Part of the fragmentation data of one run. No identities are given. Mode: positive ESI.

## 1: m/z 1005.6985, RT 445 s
| m/z | rel. int. |
|---|---|
| 184.074 | 14 |
| 811.590 | 5 |
| 811.667 | 100 |
| 1005.697 | 23 |

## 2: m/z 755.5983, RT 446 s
| m/z | rel. int. |
|---|---|
| 337.276 | 24 |
| 338.279 | 20 |
| 392.336 | 2 |
| 418.308 | 12 |
| 419.309 | 12 |
| 461.278 | 3 |
| 613.545 | 6 |
| 614.558 | 100 |
| 737.563 | 2 |
| 738.599 | 3 |
| 753.181 | 2 |

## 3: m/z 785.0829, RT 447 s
| m/z | rel. int. |
|---|---|
| 125.000 | 2 |
| 184.074 | 100 |
| 767.641 | 3 |

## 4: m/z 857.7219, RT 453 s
| m/z | rel. int. |
|---|---|
| 184.073 | 17 |
| 798.639 | 3 |
| 799.661 | 100 |

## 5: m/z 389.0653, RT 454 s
| m/z | rel. int. |
|---|---|
| 116.968 | 29 |
| 134.978 | 4 |
| 195.037 | 100 |
| 371.056 | 20 |
| 389.069 | 7 |

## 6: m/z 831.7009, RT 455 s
| m/z | rel. int. |
|---|---|
| 184.074 | 40 |
| 773.651 | 100 |

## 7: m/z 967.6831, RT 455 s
| m/z | rel. int. |
|---|---|
| 184.073 | 14 |
| 773.649 | 100 |
| 967.677 | 21 |

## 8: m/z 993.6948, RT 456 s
| m/z | rel. int. |
|---|---|
| 184.074 | 13 |
| 799.665 | 100 |
| 993.693 | 23 |

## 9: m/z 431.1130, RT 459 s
| m/z | rel. int. |
|---|---|
| 116.968 | 17 |
| 134.977 | 3 |
| 195.035 | 75 |
| 237.082 | 100 |
| 431.119 | 3 |

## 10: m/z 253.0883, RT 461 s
| m/z | rel. int. |
|---|---|
| 59.063 | 44 |
| 88.938 | 2 |
| 114.953 | 2 |
| 116.969 | 68 |
| 134.979 | 6 |
| 152.990 | 3 |
| 195.038 | 100 |
| 253.092 | 9 |

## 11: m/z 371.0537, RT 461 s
| m/z | rel. int. |
|---|---|
| 59.061 | 5 |
| 59.072 | 1 |
| 104.966 | 1 |
| 116.969 | 28 |
| 129.056 | 2 |
| 134.980 | 6 |
| 152.990 | 4 |
| 159.011 | 3 |
| 166.848 | 1 |
| 178.040 | 2 |
| 184.858 | 6 |
| 195.038 | 66 |
| 232.979 | 2 |
| 234.950 | 2 |
| 268.260 | 6 |
| 268.954 | 16 |
| 293.013 | 3 |
| 311.004 | 9 |
| 329.002 | 2 |
| 329.015 | 6 |
| 329.026 | 4 |
| 353.042 | 7 |
| 354.373 | 1 |
| 371.058 | 100 |

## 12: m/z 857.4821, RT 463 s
| m/z | rel. int. |
|---|---|
| 116.968 | 3 |
| 184.074 | 17 |
| 195.037 | 56 |
| 799.670 | 100 |
| 857.482 | 95 |

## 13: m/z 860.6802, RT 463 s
| m/z | rel. int. |
|---|---|
| 184.074 | 11 |
| 195.036 | 4 |
| 677.545 | 2 |
| 750.607 | 2 |
| 751.573 | 2 |
| 761.608 | 2 |
| 776.586 | 3 |
| 801.099 | 2 |
| 801.682 | 2 |
| 802.638 | 100 |
| 809.660 | 5 |
| 830.609 | 2 |
| 830.632 | 3 |
| 835.680 | 3 |

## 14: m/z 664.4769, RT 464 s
| m/z | rel. int. |
|---|---|
| 337.271 | 3 |
| 339.290 | 3 |
| 383.143 | 3 |
| 384.145 | 5 |
| 439.204 | 12 |
| 440.206 | 17 |
| 495.265 | 33 |
| 496.269 | 66 |
| 551.326 | 18 |
| 552.326 | 76 |
| 607.391 | 11 |
| 608.391 | 100 |
| 646.618 | 3 |
| 662.356 | 2 |

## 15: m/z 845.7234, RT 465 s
| m/z | rel. int. |
|---|---|
| 184.074 | 22 |
| 787.664 | 100 |
| 845.719 | 14 |

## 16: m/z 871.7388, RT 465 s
| m/z | rel. int. |
|---|---|
| 184.074 | 20 |
| 813.681 | 100 |
| 871.737 | 14 |

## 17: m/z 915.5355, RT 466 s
| m/z | rel. int. |
|---|---|
| 59.062 | 4 |
| 184.074 | 6 |
| 195.036 | 11 |
| 253.089 | 32 |
| 558.339 | 3 |
| 719.206 | 2 |
| 721.507 | 100 |
| 813.668 | 6 |
| 813.698 | 4 |
| 816.675 | 5 |
| 835.656 | 6 |
| 857.439 | 2 |
| 857.483 | 3 |
| 915.526 | 5 |

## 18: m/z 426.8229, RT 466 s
| m/z | rel. int. |
|---|---|
| 67.056 | 1 |
| 86.098 | 1 |
| 86.108 | 2 |
| 104.106 | 2 |
| 118.925 | 4 |
| 136.932 | 4 |
| 162.948 | 29 |
| 180.956 | 5 |
| 184.071 | 3 |
| 184.082 | 3 |
| 222.022 | 4 |
| 223.037 | 2 |
| 232.988 | 2 |
| 235.137 | 3 |
| 240.029 | 2 |
| 262.979 | 1 |
| 264.268 | 12 |
| 264.297 | 1 |
| 265.273 | 11 |
| 307.704 | 1 |
| 404.313 | 4 |
| 405.300 | 1 |
| 405.320 | 3 |
| 406.307 | 1 |
| 411.819 | 2 |
| 417.313 | 7 |
| 417.817 | 23 |
| 426.822 | 100 |

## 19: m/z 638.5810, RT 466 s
| m/z | rel. int. |
|---|---|
| 337.275 | 11 |
| 338.277 | 25 |
| 339.285 | 27 |
| 340.292 | 27 |
| 341.296 | 19 |
| 601.524 | 3 |
| 602.524 | 3 |
| 603.524 | 100 |
| 621.532 | 20 |

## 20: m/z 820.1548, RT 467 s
| m/z | rel. int. |
|---|---|
| 184.074 | 3 |
| 185.079 | 1 |
| 346.008 | 1 |
| 518.343 | 1 |
| 518.401 | 1 |
| 586.583 | 1 |
| 586.603 | 2 |
| 587.595 | 2 |
| 604.591 | 1 |
| 604.620 | 1 |
| 605.617 | 1 |
| 612.609 | 4 |
| 613.609 | 1 |
| 630.606 | 2 |
| 631.623 | 3 |
| 634.576 | 1 |
| 760.647 | 1 |
| 761.543 | 1 |
| 761.580 | 1 |
| 761.614 | 2 |
| 762.602 | 7 |
| 766.531 | 1 |
| 790.105 | 2 |
| 790.618 | 8 |
| 792.562 | 1 |
| 793.575 | 1 |
| 817.524 | 2 |
| 820.149 | 100 |

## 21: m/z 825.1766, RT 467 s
| m/z | rel. int. |
|---|---|
| 184.074 | 71 |
| 185.075 | 5 |
| 612.605 | 3 |
| 652.599 | 21 |
| 653.601 | 14 |
| 654.629 | 3 |
| 766.510 | 2 |
| 766.536 | 5 |
| 766.572 | 5 |
| 776.593 | 38 |
| 777.593 | 29 |
| 795.691 | 2 |
| 796.666 | 2 |
| 809.649 | 4 |
| 813.678 | 100 |
| 814.633 | 3 |
| 814.677 | 85 |
| 814.772 | 2 |
| 815.677 | 4 |
| 815.704 | 2 |
| 819.653 | 8 |

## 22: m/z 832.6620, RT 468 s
| m/z | rel. int. |
|---|---|
| 184.074 | 13 |
| 612.606 | 5 |
| 630.617 | 5 |
| 649.521 | 2 |
| 670.641 | 3 |
| 774.636 | 83 |
| 792.573 | 2 |
| 803.115 | 5 |
| 829.974 | 2 |
| 832.658 | 100 |

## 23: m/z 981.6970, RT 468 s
| m/z | rel. int. |
|---|---|
| 184.073 | 13 |
| 787.665 | 100 |
| 981.692 | 22 |

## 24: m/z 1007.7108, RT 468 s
| m/z | rel. int. |
|---|---|
| 184.073 | 13 |
| 813.680 | 100 |
| 1007.710 | 19 |

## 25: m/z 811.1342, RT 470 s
| m/z | rel. int. |
|---|---|
| 86.098 | 2 |
| 146.982 | 2 |
| 184.074 | 69 |
| 185.076 | 3 |
| 605.623 | 3 |
| 617.178 | 2 |
| 626.584 | 12 |
| 627.589 | 66 |
| 628.598 | 13 |
| 652.601 | 5 |
| 750.572 | 15 |
| 751.582 | 100 |
| 752.587 | 28 |
| 776.601 | 5 |
| 786.593 | 6 |
| 787.668 | 13 |
| 787.696 | 3 |
| 808.591 | 3 |
| 811.145 | 8 |

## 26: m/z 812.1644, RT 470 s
| m/z | rel. int. |
|---|---|
| 184.074 | 100 |
| 185.076 | 6 |
| 626.589 | 10 |
| 627.563 | 4 |
| 627.591 | 7 |
| 628.592 | 10 |
| 629.535 | 2 |
| 629.589 | 2 |
| 652.598 | 11 |
| 653.615 | 6 |
| 750.576 | 20 |
| 751.583 | 15 |
| 752.578 | 17 |
| 753.555 | 8 |
| 776.593 | 16 |
| 777.600 | 17 |
| 787.669 | 61 |
| 788.673 | 48 |
| 789.674 | 3 |
| 809.652 | 81 |
| 810.655 | 75 |
| 812.165 | 31 |

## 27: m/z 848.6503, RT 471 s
| m/z | rel. int. |
|---|---|
| 184.074 | 17 |
| 789.576 | 2 |
| 789.668 | 1 |
| 790.635 | 43 |
| 848.654 | 100 |

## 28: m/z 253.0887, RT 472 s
| m/z | rel. int. |
|---|---|
| 59.063 | 42 |
| 88.937 | 3 |
| 114.952 | 2 |
| 116.969 | 69 |
| 134.979 | 6 |
| 152.990 | 3 |
| 195.037 | 100 |
| 253.091 | 10 |

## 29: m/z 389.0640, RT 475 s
| m/z | rel. int. |
|---|---|
| 116.968 | 28 |
| 134.979 | 4 |
| 195.037 | 100 |
| 371.055 | 22 |
| 389.066 | 7 |

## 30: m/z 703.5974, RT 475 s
| m/z | rel. int. |
|---|---|
| 59.063 | 24 |
| 125.002 | 5 |
| 184.073 | 100 |
| 429.372 | 56 |
| 430.379 | 5 |
| 445.372 | 4 |
| 685.562 | 2 |

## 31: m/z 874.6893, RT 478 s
| m/z | rel. int. |
|---|---|
| 184.074 | 33 |
| 575.502 | 2 |
| 815.590 | 6 |
| 816.661 | 100 |

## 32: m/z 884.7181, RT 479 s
| m/z | rel. int. |
|---|---|
| 184.073 | 9 |
| 765.594 | 3 |
| 767.653 | 2 |
| 824.669 | 15 |
| 826.667 | 100 |
| 884.712 | 17 |

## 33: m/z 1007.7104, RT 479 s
| m/z | rel. int. |
|---|---|
| 184.074 | 13 |
| 813.685 | 100 |
| 1007.713 | 23 |

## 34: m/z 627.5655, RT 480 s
| m/z | rel. int. |
|---|---|
| 59.062 | 90 |
| 81.070 | 3 |
| 95.098 | 6 |
| 195.037 | 3 |
| 313.272 | 19 |
| 327.244 | 10 |
| 328.253 | 17 |
| 339.278 | 9 |
| 353.263 | 14 |
| 384.348 | 11 |
| 438.393 | 4 |
| 522.462 | 35 |
| 592.534 | 14 |
| 592.556 | 9 |
| 609.618 | 24 |
| 610.523 | 43 |
| 617.491 | 59 |
| 617.520 | 52 |
| 617.549 | 10 |
| 627.561 | 100 |

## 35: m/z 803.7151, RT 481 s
| m/z | rel. int. |
|---|---|
| 125.000 | 3 |
| 184.074 | 100 |
| 185.077 | 31 |
| 186.078 | 12 |
| 785.681 | 6 |
| 801.116 | 3 |

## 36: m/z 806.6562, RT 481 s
| m/z | rel. int. |
|---|---|
| 184.073 | 31 |
| 185.072 | 1 |
| 361.273 | 11 |
| 387.291 | 7 |
| 420.319 | 6 |
| 446.337 | 8 |
| 623.507 | 7 |
| 665.564 | 4 |
| 665.581 | 7 |
| 747.489 | 4 |
| 747.511 | 2 |
| 748.627 | 4 |
| 803.666 | 3 |
| 806.654 | 100 |

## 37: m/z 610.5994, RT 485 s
| m/z | rel. int. |
|---|---|
| 59.063 | 27 |
| 245.232 | 6 |
| 283.266 | 4 |
| 311.246 | 8 |
| 311.270 | 2 |
| 311.289 | 2 |
| 313.270 | 20 |
| 313.321 | 4 |
| 314.997 | 8 |
| 337.277 | 29 |
| 337.308 | 11 |
| 339.295 | 18 |
| 355.067 | 7 |
| 355.082 | 15 |
| 370.353 | 9 |
| 575.487 | 39 |
| 575.510 | 100 |
| 610.598 | 9 |

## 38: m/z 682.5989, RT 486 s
| m/z | rel. int. |
|---|---|
| 59.062 | 3 |
| 88.077 | 21 |
| 195.037 | 2 |
| 236.233 | 1 |
| 265.254 | 2 |
| 339.290 | 19 |
| 369.348 | 3 |
| 383.318 | 3 |
| 428.008 | 2 |
| 496.254 | 1 |
| 496.284 | 2 |
| 552.299 | 2 |
| 553.346 | 3 |
| 577.572 | 2 |
| 577.583 | 3 |
| 595.586 | 3 |
| 603.513 | 5 |
| 603.544 | 7 |
| 608.403 | 2 |
| 609.405 | 7 |
| 609.430 | 1 |
| 646.642 | 5 |
| 664.601 | 1 |
| 664.628 | 2 |
| 664.660 | 3 |
| 665.455 | 22 |
| 665.488 | 2 |
| 682.607 | 100 |

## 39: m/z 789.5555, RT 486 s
| m/z | rel. int. |
|---|---|
| 116.968 | 5 |
| 184.074 | 47 |
| 185.075 | 6 |
| 195.037 | 100 |
| 789.557 | 14 |

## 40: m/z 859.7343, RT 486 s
| m/z | rel. int. |
|---|---|
| 184.074 | 20 |
| 801.682 | 100 |
| 859.727 | 16 |

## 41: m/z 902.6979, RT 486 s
| m/z | rel. int. |
|---|---|
| 184.073 | 10 |
| 542.339 | 1 |
| 603.523 | 1 |
| 603.541 | 1 |
| 840.641 | 1 |
| 842.531 | 1 |
| 844.674 | 2 |
| 844.709 | 1 |
| 867.718 | 1 |
| 899.819 | 1 |
| 902.694 | 100 |

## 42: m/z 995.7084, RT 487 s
| m/z | rel. int. |
|---|---|
| 184.073 | 14 |
| 801.682 | 100 |
| 995.711 | 24 |

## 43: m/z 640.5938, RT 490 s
| m/z | rel. int. |
|---|---|
| 338.278 | 3 |
| 339.287 | 19 |
| 340.293 | 32 |
| 341.296 | 24 |
| 342.308 | 3 |
| 343.309 | 2 |
| 604.539 | 4 |
| 605.542 | 100 |
| 623.553 | 6 |

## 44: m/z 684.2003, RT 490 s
| m/z | rel. int. |
|---|---|
| 73.049 | 1 |
| 147.066 | 1 |
| 207.033 | 3 |
| 221.085 | 5 |
| 266.997 | 3 |
| 281.053 | 3 |
| 295.104 | 1 |
| 324.988 | 1 |
| 341.018 | 20 |
| 355.070 | 13 |
| 359.028 | 1 |
| 400.985 | 3 |
| 429.089 | 33 |
| 445.116 | 1 |
| 475.002 | 1 |
| 489.062 | 1 |
| 684.203 | 100 |

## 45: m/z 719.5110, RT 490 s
| m/z | rel. int. |
|---|---|
| 184.075 | 2 |
| 236.238 | 2 |
| 262.252 | 21 |
| 262.277 | 2 |
| 280.263 | 4 |
| 319.197 | 5 |
| 321.211 | 26 |
| 339.223 | 2 |
| 404.309 | 2 |
| 584.578 | 10 |
| 602.588 | 100 |
| 620.598 | 28 |
| 659.492 | 41 |

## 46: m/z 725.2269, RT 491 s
| m/z | rel. int. |
|---|---|
| 59.062 | 16 |
| 195.032 | 1 |
| 324.913 | 5 |
| 327.231 | 1 |
| 337.050 | 3 |
| 427.011 | 27 |
| 427.042 | 2 |
| 472.941 | 3 |
| 501.396 | 2 |
| 502.408 | 2 |
| 542.507 | 2 |
| 578.524 | 2 |
| 603.029 | 18 |
| 603.062 | 1 |
| 621.045 | 38 |
| 621.078 | 7 |
| 641.436 | 2 |
| 643.026 | 1 |
| 643.528 | 46 |
| 665.046 | 5 |
| 665.530 | 2 |
| 666.492 | 2 |
| 690.526 | 1 |
| 725.231 | 100 |

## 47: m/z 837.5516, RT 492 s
| m/z | rel. int. |
|---|---|
| 184.074 | 3 |
| 217.018 | 21 |
| 643.522 | 100 |
| 654.617 | 40 |
| 778.604 | 92 |

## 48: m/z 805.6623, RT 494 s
| m/z | rel. int. |
|---|---|
| 59.063 | 20 |
| 184.073 | 100 |
| 185.078 | 28 |
| 186.076 | 10 |
| 622.489 | 7 |
| 643.540 | 6 |
| 745.489 | 7 |
| 745.521 | 8 |

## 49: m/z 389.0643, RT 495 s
| m/z | rel. int. |
|---|---|
| 116.969 | 28 |
| 134.979 | 4 |
| 152.989 | 2 |
| 195.037 | 100 |
| 371.055 | 20 |
| 389.065 | 7 |

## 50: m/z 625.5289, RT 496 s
| m/z | rel. int. |
|---|---|
| 59.063 | 14 |
| 147.065 | 3 |
| 195.040 | 9 |
| 208.036 | 3 |
| 221.085 | 13 |
| 222.089 | 9 |
| 237.085 | 17 |
| 281.045 | 2 |
| 282.052 | 3 |
| 295.102 | 9 |
| 296.096 | 7 |
| 296.108 | 3 |
| 369.112 | 3 |
| 370.112 | 2 |
| 370.123 | 3 |
| 371.046 | 3 |
| 431.112 | 2 |
| 431.121 | 4 |
| 431.270 | 2 |
| 431.346 | 2 |
| 543.329 | 2 |
| 589.620 | 2 |
| 590.517 | 3 |
| 590.556 | 2 |
| 608.208 | 2 |
| 608.235 | 4 |
| 623.563 | 3 |
| 625.534 | 100 |

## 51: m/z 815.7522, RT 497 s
| m/z | rel. int. |
|---|---|
| 86.098 | 4 |
| 125.000 | 9 |
| 184.074 | 100 |
| 184.850 | 4 |
| 184.963 | 7 |
| 185.069 | 4 |
| 185.169 | 4 |
| 797.688 | 25 |
| 813.088 | 14 |

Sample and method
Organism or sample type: Homo sapiens
Method: QTOF positive mode
Clinical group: treatment-resistant depression
Material: blood plasma
Treatment: electroconvulsive therapy
Time: about 3 weeks, before tenth ECT
Dataset: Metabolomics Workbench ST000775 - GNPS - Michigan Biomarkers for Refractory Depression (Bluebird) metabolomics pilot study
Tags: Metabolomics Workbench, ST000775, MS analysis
